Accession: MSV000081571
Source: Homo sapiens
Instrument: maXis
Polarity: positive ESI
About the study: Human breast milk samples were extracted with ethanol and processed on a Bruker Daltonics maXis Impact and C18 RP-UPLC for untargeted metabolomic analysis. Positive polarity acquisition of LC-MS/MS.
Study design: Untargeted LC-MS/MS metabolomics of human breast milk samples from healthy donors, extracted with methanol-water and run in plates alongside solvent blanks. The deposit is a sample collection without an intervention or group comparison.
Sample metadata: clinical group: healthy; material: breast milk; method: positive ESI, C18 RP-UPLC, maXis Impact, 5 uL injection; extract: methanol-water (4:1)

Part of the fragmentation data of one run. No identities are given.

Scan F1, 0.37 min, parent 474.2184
85.029 [4], 86.097 [29], 87.102 [5], 91.038 [3], 97.031 [2], 127.039 [4], 132.078 [5], 132.102 [100], 134.043 [3], 145.049 [16], 146.053 [2], 163.063 [10], 325.112 [2]

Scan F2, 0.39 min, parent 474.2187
86.097 [27], 87.115 [3], 97.033 [3], 99.042 [3], 111.046 [3], 115.039 [4], 127.037 [4], 128.037 [2], 128.109 [2], 130.048 [2], 132.076 [9], 132.101 [100], 133.105 [8], 145.052 [6], 163.059 [10], 164.061 [2], 208.060 [4], 221.019 [3], 229.985 [2], 237.082 [2], 252.060 [3], 265.072 [2], 279.041 [2], 280.091 [7], 292.100 [3]

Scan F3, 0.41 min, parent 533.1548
91.041 [2], 152.022 [3], 161.026 [3], 173.030 [2], 182.034 [20], 191.039 [44], 200.044 [22], 201.047 [3], 209.049 [2], 242.055 [5], 261.029 [9], 263.060 [22], 264.063 [3], 272.065 [46], 279.040 [9], 281.072 [24], 321.052 [11], 323.084 [4], 332.086 [5], 344.086 [12], 353.091 [50], 354.100 [2], 362.096 [100], 363.060 [3], 363.096 [7], 381.070 [5]

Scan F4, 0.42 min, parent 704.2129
145.050 [4], 163.059 [10], 272.064 [3], 281.071 [3], 325.113 [4], 353.092 [4], 362.097 [32], 363.100 [2], 365.105 [100], 366.109 [7]

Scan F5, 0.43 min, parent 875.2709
272.065 [2], 353.092 [4], 362.097 [100], 363.098 [9], 533.154 [10], 533.655 [4], 534.157 [3]

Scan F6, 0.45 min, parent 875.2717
353.091 [5], 362.097 [100], 363.097 [9], 533.152 [11], 533.653 [6], 534.162 [2]

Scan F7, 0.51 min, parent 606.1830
91.039 [5], 97.031 [7], 138.055 [5], 182.037 [8], 186.078 [4], 191.040 [27], 200.043 [13], 210.054 [4], 233.056 [4], 239.044 [5], 255.049 [5], 261.024 [7], 263.062 [18], 264.067 [26], 272.066 [19], 273.069 [13], 281.071 [10], 282.073 [4], 287.085 [5], 302.083 [5], 321.055 [8], 322.059 [6], 323.084 [5], 332.090 [5], 344.086 [5], 345.091 [6], 353.091 [47], 354.088 [4], 362.097 [100], 363.053 [5], 363.102 [17], 365.102 [6], 366.103 [6], 381.061 [5], 435.125 [35], 436.130 [11]

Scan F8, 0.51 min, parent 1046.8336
163.058 [9], 204.088 [3], 325.113 [7], 343.124 [3], 362.095 [100], 363.099 [17], 365.104 [25], 366.107 [4], 533.154 [39], 533.659 [26], 534.151 [4]

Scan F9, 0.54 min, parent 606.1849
128.046 [4], 138.968 [3], 161.031 [5], 164.022 [4], 182.032 [6], 186.079 [3], 191.040 [21], 200.044 [18], 202.037 [4], 204.079 [4], 207.007 [4], 209.034 [3], 212.999 [3], 255.064 [9], 261.032 [7], 263.060 [8], 264.067 [20], 272.065 [24], 273.071 [7], 279.045 [13], 281.069 [24], 321.049 [7], 329.050 [5], 332.091 [5], 344.087 [20], 353.090 [45], 362.097 [100], 363.097 [9], 364.097 [6], 365.106 [8], 426.106 [5], 427.076 [4], 427.120 [4], 435.126 [49], 436.130 [13], 483.105 [7]

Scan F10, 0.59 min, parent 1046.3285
163.059 [3], 343.124 [6], 360.146 [3], 362.097 [100], 363.100 [6], 364.091 [3], 365.106 [16], 533.155 [34], 533.657 [16], 534.163 [6], 534.654 [3], 535.157 [2]

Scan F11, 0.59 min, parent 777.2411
127.038 [3], 200.048 [3], 261.023 [3], 264.068 [8], 272.060 [4], 273.072 [8], 277.000 [6], 278.002 [5], 281.061 [5], 289.005 [4], 295.007 [6], 337.179 [3], 344.087 [11], 353.096 [7], 361.837 [3], 362.096 [73], 363.092 [3], 365.106 [10], 366.101 [2], 379.033 [3], 381.044 [3], 397.048 [9], 398.047 [4], 416.045 [3], 423.077 [3], 426.119 [3], 433.020 [19], 434.019 [4], 435.019 [6], 435.126 [100], 436.022 [3], 436.125 [15], 437.136 [3], 508.149 [3], 702.235 [3], 729.217 [3]

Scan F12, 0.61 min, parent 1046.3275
163.061 [10], 325.114 [9], 343.123 [2], 362.097 [100], 363.097 [12], 364.092 [4], 365.103 [18], 533.156 [37], 533.650 [12], 534.165 [5], 535.163 [2]

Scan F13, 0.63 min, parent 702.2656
145.050 [13], 163.060 [26], 191.037 [5], 263.065 [2], 272.067 [9], 281.070 [7], 325.114 [12], 332.086 [2], 343.123 [3], 344.082 [2], 353.093 [11], 362.097 [100], 363.099 [5], 365.107 [22]

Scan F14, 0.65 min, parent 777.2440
132.980 [3], 177.004 [3], 191.040 [6], 234.994 [3], 272.061 [9], 277.001 [5], 295.010 [8], 312.006 [4], 319.011 [4], 321.051 [4], 328.030 [3], 329.049 [5], 332.090 [3], 336.084 [3], 344.091 [3], 352.746 [3], 362.095 [35], 363.095 [8], 373.003 [3], 378.039 [3], 381.060 [4], 381.106 [4], 397.039 [13], 401.053 [3], 415.054 [4], 426.121 [5], 432.040 [3], 433.020 [28], 435.012 [12], 435.125 [100], 435.202 [5], 436.126 [15], 437.020 [3], 444.065 [3], 606.181 [4], 609.154 [4]

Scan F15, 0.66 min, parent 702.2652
127.040 [2], 145.050 [8], 163.059 [31], 263.061 [4], 272.066 [7], 281.071 [7], 325.111 [11], 343.124 [3], 344.087 [4], 353.091 [12], 362.097 [100], 363.096 [7], 365.105 [18]

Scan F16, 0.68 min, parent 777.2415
157.077 [11], 182.047 [6], 263.022 [5], 264.065 [15], 272.062 [6], 273.017 [7], 277.003 [12], 278.011 [8], 278.996 [6], 281.076 [5], 292.094 [5], 295.004 [8], 321.046 [11], 323.045 [7], 337.025 [8], 349.029 [7], 353.093 [22], 362.098 [100], 363.098 [14], 365.108 [8], 379.030 [7], 379.998 [5], 381.088 [6], 397.045 [12], 401.038 [6], 415.051 [10], 433.021 [46], 435.017 [23], 435.125 [98], 436.136 [19], 464.171 [6], 505.091 [5], 530.109 [6], 538.016 [6], 619.107 [9], 702.237 [8]

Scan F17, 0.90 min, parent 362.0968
85.026 [24], 91.039 [41], 97.032 [63], 101.016 [24], 105.030 [22], 127.043 [40], 143.001 [23], 145.047 [100], 151.921 [19], 158.995 [21], 161.011 [26], 169.015 [20], 175.985 [26], 182.031 [25], 182.994 [23], 185.041 [19], 189.004 [41], 191.037 [57], 192.977 [24], 198.013 [29], 201.006 [43], 201.043 [24], 219.019 [32], 221.032 [19], 222.899 [27], 247.944 [27], 259.915 [27], 279.040 [29], 280.042 [28], 299.991 [20], 305.088 [29], 337.227 [28], 347.097 [68], 355.960 [26]

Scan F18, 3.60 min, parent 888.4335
103.058 [3], 120.080 [11], 129.103 [8], 183.149 [31], 184.155 [8], 189.124 [12], 191.118 [13], 211.143 [42], 212.145 [5], 213.153 [5], 219.112 [15], 240.138 [6], 241.131 [3], 259.096 [3], 286.178 [100], 287.184 [14], 288.179 [5], 302.154 [4], 385.242 [6], 449.198 [4], 458.225 [4], 477.195 [6], 478.200 [5], 600.332 [4], 677.336 [3], 678.325 [5], 719.682 [4], 729.362 [4], 774.359 [5], 774.397 [4], 812.023 [3], 823.064 [4], 824.389 [4], 830.145 [4], 841.467 [4], 858.901 [4]

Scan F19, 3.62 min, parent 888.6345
120.081 [21], 129.101 [10], 183.150 [40], 184.152 [12], 186.084 [6], 189.131 [8], 191.119 [21], 193.092 [6], 211.145 [19], 219.112 [15], 240.133 [10], 286.175 [100], 287.183 [10], 324.154 [6], 330.136 [7], 348.160 [12], 425.442 [6], 475.237 [6], 477.190 [6], 491.788 [6], 521.859 [6], 569.434 [6], 586.786 [6], 604.386 [7], 673.342 [6], 676.318 [8], 709.945 [6], 751.555 [6], 751.747 [7], 841.466 [7], 858.709 [6], 874.375 [8], 885.890 [7]

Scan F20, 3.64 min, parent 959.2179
143.118 [3], 171.112 [3], 183.149 [27], 184.150 [3], 189.122 [8], 211.144 [27], 212.148 [5], 284.164 [4], 286.176 [100], 287.179 [12], 385.241 [5], 716.838 [2], 858.399 [5], 858.651 [4], 858.905 [7], 859.157 [2], 859.416 [4]

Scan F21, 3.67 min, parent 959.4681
102.051 [2], 171.112 [3], 183.148 [28], 189.125 [5], 211.143 [21], 213.148 [2], 240.101 [2], 284.161 [3], 286.176 [100], 287.180 [7], 288.184 [3], 357.189 [2], 385.246 [2], 401.247 [2], 455.197 [2], 672.315 [3], 673.318 [2], 692.937 [2], 787.860 [5], 792.832 [2], 805.655 [2], 858.408 [5], 858.646 [5], 858.913 [3], 859.157 [2], 888.194 [2], 901.919 [3], 944.425 [3]

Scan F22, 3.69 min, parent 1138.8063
132.993 [3], 138.056 [3], 183.151 [6], 184.146 [5], 189.120 [9], 211.143 [10], 212.098 [3], 215.149 [5], 233.163 [8], 261.167 [5], 286.176 [100], 287.177 [16], 332.195 [4], 385.246 [5], 705.276 [3], 743.519 [4], 998.977 [3], 1009.445 [3], 1014.242 [3], 1014.467 [3], 1014.727 [3], 1031.843 [3], 1042.567 [4], 1043.257 [3], 1067.762 [4], 1111.251 [3], 1126.047 [3], 1138.809 [11]

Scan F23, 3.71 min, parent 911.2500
86.098 [3], 102.053 [3], 120.081 [10], 121.086 [3], 129.067 [2], 129.101 [6], 183.148 [24], 184.153 [3], 187.146 [3], 189.123 [10], 201.087 [3], 211.145 [19], 233.165 [31], 234.170 [5], 240.130 [4], 244.093 [3], 258.143 [3], 261.159 [17], 262.159 [4], 284.161 [2], 286.177 [100], 287.181 [11], 332.196 [4], 333.200 [2], 385.247 [4], 500.305 [3], 713.962 [3], 789.429 [3], 790.431 [2], 812.390 [2], 830.995 [3], 881.408 [2], 888.751 [3]

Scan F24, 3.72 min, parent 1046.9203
101.078 [2], 129.100 [3], 157.133 [5], 157.159 [2], 183.150 [18], 184.150 [4], 189.120 [2], 197.131 [2], 211.144 [19], 286.175 [100], 287.179 [17], 385.246 [4], 386.254 [4], 735.894 [2], 858.593 [2], 878.456 [3], 878.948 [2], 890.031 [2], 929.869 [2], 947.316 [2], 966.864 [3], 990.084 [3], 990.292 [6], 990.458 [2], 1030.234 [2], 1038.873 [2]

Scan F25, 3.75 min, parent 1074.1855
126.057 [2], 133.062 [5], 157.095 [2], 183.150 [18], 187.139 [2], 189.127 [4], 211.144 [30], 216.097 [2], 244.086 [3], 284.159 [2], 286.141 [2], 286.175 [100], 286.228 [2], 287.180 [17], 288.182 [3], 302.174 [5], 385.241 [10], 401.256 [2], 551.777 [3], 813.023 [3], 845.412 [2], 904.380 [3], 908.419 [3], 916.488 [2], 939.759 [7], 940.081 [4], 940.813 [3], 945.769 [4], 946.124 [3], 946.443 [2], 969.796 [3], 978.786 [3], 979.122 [9], 979.464 [8], 979.799 [4], 1072.020 [2]

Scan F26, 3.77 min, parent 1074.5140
80.948 [7], 135.004 [5], 157.045 [5], 183.151 [14], 184.155 [8], 189.126 [5], 202.060 [5], 211.145 [17], 226.094 [5], 244.089 [11], 268.164 [5], 286.176 [100], 287.182 [12], 288.193 [6], 310.211 [5], 552.749 [5], 568.244 [6], 576.935 [5], 595.768 [5], 618.860 [5], 686.428 [7], 751.305 [5], 761.958 [5], 774.665 [9], 775.049 [6], 796.023 [5], 860.938 [5], 869.082 [5], 893.953 [5], 940.110 [6], 940.425 [10], 940.777 [7], 960.897 [6], 979.807 [8], 980.127 [9], 992.842 [6]

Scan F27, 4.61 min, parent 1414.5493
183.148 [64], 184.154 [10], 185.165 [20], 186.172 [17], 211.142 [31], 213.158 [52], 226.124 [27], 243.112 [10], 310.212 [100], 324.229 [12], 354.179 [34], 395.300 [30], 396.227 [12], 415.259 [12], 423.295 [27], 436.248 [13], 448.224 [11], 453.242 [28], 454.243 [15], 524.310 [11], 552.310 [34], 553.323 [14], 762.455 [14], 862.466 [32], 863.474 [10], 893.528 [10], 1143.642 [13], 1308.763 [11], 1309.231 [12], 1361.015 [19], 1361.254 [14], 1361.518 [11], 1361.999 [11], 1362.084 [11], 1362.276 [14], 1414.549 [81]

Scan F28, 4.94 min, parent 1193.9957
115.084 [15], 169.097 [19], 183.149 [44], 197.128 [15], 198.122 [33], 211.143 [44], 217.130 [20], 226.119 [100], 227.123 [13], 233.128 [13], 245.129 [14], 261.123 [12], 282.180 [12], 323.172 [24], 327.166 [25], 339.237 [16], 340.166 [19], 367.240 [12], 410.237 [26], 436.253 [40], 440.249 [13], 452.281 [13], 453.242 [24], 470.237 [17], 473.233 [20], 480.315 [12], 511.285 [19], 578.309 [12], 581.277 [12], 624.375 [15], 636.299 [12], 697.361 [14], 776.457 [12], 889.538 [17], 1143.632 [13], 1144.623 [18]

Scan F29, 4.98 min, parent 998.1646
115.087 [14], 120.080 [10], 136.075 [17], 169.133 [16], 183.149 [40], 197.129 [10], 198.124 [14], 211.143 [41], 217.134 [15], 226.118 [100], 226.154 [10], 227.116 [14], 233.128 [9], 245.129 [12], 261.124 [10], 268.164 [14], 282.184 [10], 318.144 [10], 323.172 [21], 327.166 [15], 340.163 [22], 354.175 [13], 410.239 [15], 436.255 [22], 453.244 [18], 473.239 [15], 500.277 [12], 511.286 [13], 566.329 [11], 578.295 [17], 598.306 [10], 624.372 [11], 629.324 [13], 698.352 [11], 716.356 [22], 889.533 [12]

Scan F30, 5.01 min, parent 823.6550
110.070 [19], 115.086 [21], 126.055 [16], 169.134 [17], 181.097 [18], 183.149 [58], 197.128 [32], 198.124 [39], 211.144 [60], 217.135 [30], 226.117 [100], 226.150 [20], 227.112 [22], 233.126 [22], 245.129 [20], 252.104 [16], 261.123 [17], 268.164 [27], 318.145 [29], 323.169 [30], 325.189 [16], 339.202 [21], 340.164 [25], 354.175 [26], 387.197 [25], 410.237 [19], 437.223 [16], 453.243 [21], 466.220 [15], 500.283 [19], 578.321 [19], 582.287 [15], 629.321 [21], 677.400 [17], 697.357 [16], 716.357 [37]

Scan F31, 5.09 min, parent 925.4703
86.097 [13], 110.072 [9], 115.085 [11], 136.074 [13], 169.132 [22], 183.148 [39], 184.153 [10], 197.131 [11], 198.123 [17], 211.143 [27], 212.144 [10], 226.119 [100], 227.120 [17], 233.127 [10], 245.127 [13], 261.124 [15], 268.169 [13], 282.180 [11], 323.167 [15], 324.227 [10], 337.154 [13], 339.209 [11], 340.160 [14], 340.205 [10], 354.174 [18], 367.236 [9], 410.238 [12], 436.248 [14], 453.246 [9], 473.235 [10], 511.289 [9], 512.300 [13], 549.335 [9], 629.331 [11], 777.456 [10], 829.448 [9]

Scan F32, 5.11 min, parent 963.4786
101.070 [14], 110.071 [21], 115.085 [15], 181.095 [21], 183.149 [37], 197.132 [14], 198.126 [24], 211.143 [50], 217.128 [19], 226.118 [100], 226.158 [21], 227.119 [17], 245.131 [17], 268.166 [16], 282.178 [17], 309.154 [13], 323.171 [22], 324.178 [14], 324.227 [15], 340.163 [17], 354.178 [18], 388.166 [15], 422.245 [15], 426.228 [15], 453.247 [14], 473.237 [25], 511.285 [21], 550.345 [13], 553.334 [14], 624.372 [21], 625.376 [20], 648.439 [13], 677.388 [15], 698.350 [15], 776.459 [15], 812.418 [16]

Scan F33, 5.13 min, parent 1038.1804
115.090 [24], 120.081 [13], 136.075 [12], 169.099 [18], 183.148 [22], 198.123 [12], 200.140 [11], 205.114 [17], 211.144 [46], 226.118 [100], 226.154 [14], 227.117 [14], 245.138 [16], 268.168 [14], 282.180 [12], 309.156 [15], 323.176 [18], 324.231 [14], 339.204 [18], 340.158 [28], 367.240 [11], 410.244 [22], 411.233 [14], 436.249 [19], 437.262 [12], 453.241 [25], 465.211 [16], 578.295 [14], 598.307 [23], 629.321 [22], 663.420 [16], 712.409 [11], 716.357 [12], 776.465 [17], 816.890 [18], 889.524 [13]

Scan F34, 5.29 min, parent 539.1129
167.029 [3], 181.035 [3], 208.923 [2], 215.979 [3], 244.076 [3], 275.964 [3], 282.954 [4], 295.053 [3], 303.204 [3], 318.936 [3], 320.389 [3], 331.214 [3], 343.124 [3], 344.931 [3], 347.429 [3], 350.178 [3], 350.933 [3], 408.047 [3], 411.073 [4], 418.049 [3], 422.085 [3], 423.091 [3], 431.030 [3], 438.099 [4], 453.110 [4], 453.143 [3], 454.097 [3], 456.114 [3], 480.104 [11], 481.099 [12], 483.116 [2], 498.132 [4], 510.102 [6], 522.981 [2], 537.102 [6], 539.110 [100]

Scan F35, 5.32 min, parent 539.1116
134.954 [3], 180.982 [4], 208.978 [3], 228.958 [3], 260.945 [4], 268.993 [4], 269.969 [4], 273.005 [5], 275.969 [4], 279.070 [3], 324.925 [3], 338.925 [3], 394.085 [3], 402.079 [3], 408.092 [3], 421.087 [4], 426.074 [4], 436.093 [3], 436.947 [4], 438.094 [4], 441.085 [4], 448.347 [4], 450.089 [9], 452.087 [4], 453.122 [6], 455.077 [3], 464.127 [3], 464.967 [3], 465.156 [3], 480.092 [7], 481.102 [8], 482.086 [5], 517.992 [3], 537.084 [7], 539.110 [100]

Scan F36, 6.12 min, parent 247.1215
128.979 [11], 147.064 [9], 168.989 [12], 169.052 [9], 170.912 [10], 172.959 [10], 180.078 [15], 187.067 [13], 211.101 [50], 228.914 [9], 229.114 [60], 247.124 [100]

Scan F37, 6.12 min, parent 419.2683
208.965 [2], 211.100 [32], 212.103 [4], 212.906 [3], 227.070 [4], 229.111 [33], 229.184 [3], 247.121 [69], 247.296 [5], 248.124 [11], 253.978 [3], 265.133 [100], 266.139 [12], 283.143 [11], 319.190 [2], 324.005 [2], 417.265 [2], 419.266 [5]

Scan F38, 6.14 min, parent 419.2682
141.088 [2], 153.962 [2], 181.037 [3], 192.040 [2], 211.099 [9], 215.017 [3], 229.111 [19], 229.150 [2], 231.847 [2], 244.042 [3], 247.121 [56], 247.278 [3], 248.123 [6], 256.093 [2], 264.264 [2], 265.092 [3], 265.130 [100], 266.135 [10], 267.988 [2], 278.863 [3], 279.138 [3], 283.137 [9], 284.147 [4], 303.151 [2], 321.089 [4], 339.213 [2], 419.271 [2]

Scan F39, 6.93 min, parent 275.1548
201.086 [2], 205.067 [2], 223.157 [4], 239.134 [37], 240.137 [4], 255.175 [2], 257.141 [25], 258.148 [5], 259.143 [4], 261.140 [2], 270.938 [2], 273.139 [2], 275.152 [100]

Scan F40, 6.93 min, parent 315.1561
105.033 [5], 110.974 [3], 147.008 [3], 149.020 [3], 149.057 [8], 152.009 [3], 153.018 [3], 154.981 [4], 156.073 [3], 163.111 [3], 179.049 [5], 189.009 [3], 219.171 [3], 233.096 [3], 238.892 [3], 239.133 [5], 240.136 [4], 251.075 [6], 256.119 [3], 257.142 [26], 258.148 [3], 259.134 [5], 269.121 [3], 271.097 [3], 274.884 [3], 275.153 [100], 275.235 [5], 276.153 [6], 277.152 [3], 291.119 [5], 293.130 [4], 293.163 [26], 294.169 [3], 299.172 [3], 309.134 [8], 311.246 [4]
